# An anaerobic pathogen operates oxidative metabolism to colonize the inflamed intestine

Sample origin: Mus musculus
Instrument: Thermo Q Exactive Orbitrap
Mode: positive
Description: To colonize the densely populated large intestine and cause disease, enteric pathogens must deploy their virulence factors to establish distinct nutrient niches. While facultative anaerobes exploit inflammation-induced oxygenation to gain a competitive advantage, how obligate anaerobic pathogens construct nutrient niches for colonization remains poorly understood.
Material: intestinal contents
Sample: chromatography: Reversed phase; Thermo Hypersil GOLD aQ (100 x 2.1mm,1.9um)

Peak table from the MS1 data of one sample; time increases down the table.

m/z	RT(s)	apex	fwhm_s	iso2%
83.0609	643	1.0e6	2	-
118.0862	645	1.9e6	4	-
74.0964	647	1.0e6	5	-
83.0609	648	1.1e6	6	-
118.0862	648	1.9e6	2	-
651.3601	650	1.5e6	10	-
448.1716	653	8.2e5	3	-
83.0609	654	9.7e5	5	-
211.0966	654	9.0e5	4	-
118.0862	654	2.0e6	6	-
149.0599	654	1.0e6	4	-
791.9748	655	1.8e6	3	-
260.1494	655	1.5e6	4	-
83.0609	655	1.2e6	6	-
118.0862	656	1.9e6	1	-
362.2537	657	8.0e5	4	-
118.0862	658	2.0e6	3	-
613.2826	660	1.1e6	3	8
319.1653	661	1.6e6	3	-
277.0471	664	3.5e6	4	-
531.1052	664	3.0e6	3	7
300.1230	664	1.3e6	5	-
90.5262	664	8.3e5	50	-
74.0964	665	1.4e6	10	-
83.0609	665	1.4e6	6	-
118.0862	665	2.3e6	9	-
549.3206	666	1.6e6	2	-
262.1650	666	1.8e6	4	-
267.1203	666	8.2e5	3	-
83.0609	667	1.1e6	1	-
616.2223	669	1.1e6	4	-
606.3177	669	1.0e6	4	12
531.3102	670	1.8e6	3	4
594.2404	670	8.6e5	3	10
628.2932	670	8.1e5	2	-
521.7824	670	8.3e5	3	-
83.0609	671	1.2e6	2	-
257.0809	671	4.8e6	3	1
319.1653	671	1.7e6	3	-
489.3073	671	1.0e6	8	6
